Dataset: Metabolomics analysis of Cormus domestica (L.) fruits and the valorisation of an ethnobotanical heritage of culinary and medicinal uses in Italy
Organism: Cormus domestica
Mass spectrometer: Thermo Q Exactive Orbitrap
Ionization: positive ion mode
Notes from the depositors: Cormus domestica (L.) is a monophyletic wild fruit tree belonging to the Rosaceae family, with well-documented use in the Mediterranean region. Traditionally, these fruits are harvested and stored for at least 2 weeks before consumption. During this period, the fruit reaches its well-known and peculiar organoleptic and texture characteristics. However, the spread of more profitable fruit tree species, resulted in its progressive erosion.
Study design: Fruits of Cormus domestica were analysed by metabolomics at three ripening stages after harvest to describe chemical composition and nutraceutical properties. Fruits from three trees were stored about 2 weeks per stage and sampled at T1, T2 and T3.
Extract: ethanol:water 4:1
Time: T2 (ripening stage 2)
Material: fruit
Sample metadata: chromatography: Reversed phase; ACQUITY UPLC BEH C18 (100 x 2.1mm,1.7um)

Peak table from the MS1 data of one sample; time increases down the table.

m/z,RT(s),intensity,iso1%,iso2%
97.028,2,2.8e6,-,-
102.970,4,4.2e6,-,-
121.966,4,1.6e6,-,-
161.969,4,1.6e6,-,-
283.263,4,1.4e6,-,-
255.231,4,1.3e6,-,-
148.975,4,1.1e6,-,-
85.028,5,4.4e6,-,-
183.086,5,3.1e6,-,-
163.060,5,2.5e6,-,-
113.023,5,1.4e6,-,-
99.044,5,2.5e6,-,-
117.054,5,2.4e6,-,-
198.097,5,1.2e6,-,-
102.970,6,4.0e6,-,-
143.034,7,2.0e6,-,-
102.970,8,4.1e6,-,-
109.028,11,1.5e6,-,-
116.986,11,4.3e6,-,-
148.976,11,1.1e6,-,-
118.086,13,6.1e6,-,-
102.128,13,3.4e6,-,-
122.096,13,2.0e6,-,-
102.970,14,4.3e6,-,-
172.992,14,2.1e6,-,-
129.052,14,4.3e6,-,-
116.986,15,4.4e6,3,-
148.976,17,1.1e6,-,-
103.039,19,2.0e6,-,-
102.970,21,4.4e6,-,-
148.976,21,1.1e6,-,-
159.969,22,2.5e6,-,-
113.964,22,2.1e6,-,-
150.969,23,3.6e6,-,-
105.001,23,3.1e6,-,-
104.963,23,2.7e6,-,-
125.039,23,2.1e6,-,-
111.023,23,2.1e6,-,-
164.984,23,1.9e6,-,-
173.985,23,1.4e6,-,-
143.996,23,2.0e6,-,-
139.018,23,1.1e6,-,-
129.020,23,9.8e6,-,-
130.159,24,5.9e6,-,-
175.045,24,2.3e6,-,-
161.029,24,7.8e6,14,14
152.046,24,6.1e6,15,-
231.035,24,5.5e6,15,15
181.002,24,4.7e6,-,-
265.023,24,3.0e6,-,-
158.963,24,2.2e6,-,-
362.956,24,1.2e6,-,-
146.030,24,1.0e7,14,17
179.040,24,9.6e6,14,20
165.061,24,8.8e6,15,17
241.999,24,6.2e6,-,-
114.040,24,5.6e6,13,12
286.958,24,5.0e6,-,-
73.013,24,3.1e6,-,-
109.034,24,3.0e6,-,-
262.992,24,2.7e6,-,-
256.015,24,2.7e6,-,-
287.959,24,2.3e6,-,-
159.050,24,2.2e6,-,-
288.955,24,2.1e6,30,-
400.938,24,2.1e6,-,-
243.000,24,2.0e6,-,-
176.970,24,1.9e6,-,-
223.989,24,1.8e6,-,-
272.943,24,1.8e6,-,-
268.947,24,1.8e6,-,-
398.905,24,1.8e6,42,57
442.877,24,1.7e6,-,-
328.898,24,1.7e6,-,-
414.954,24,1.7e6,-,-
160.960,24,1.4e6,-,-
426.900,24,1.4e6,-,-
160.993,24,1.4e6,-,-
256.929,24,1.2e6,-,-
346.979,24,1.2e6,-,-
250.938,24,1.2e6,-,-
402.936,24,1.2e6,-,-
132.050,24,1.2e6,-,-
284.925,24,1.2e6,-,-
152.968,24,1.1e6,-,-
77.008,24,1.1e6,-,-
111.009,25,1.1e7,8,-
156.014,25,9.4e6,13,72
202.970,25,6.8e6,-,-
102.011,25,6.8e6,-,-
151.035,25,6.2e6,12,14
166.986,25,6.1e6,-,-
100.024,25,5.9e6,-,-
198.940,25,5.9e6,-,-
201.973,25,5.9e6,-,-
160.045,25,5.7e6,-,-
166.025,25,5.3e6,-,-
182.962,25,4.9e6,-,-
106.963,25,4.7e6,-,-
152.009,25,4.4e6,12,-
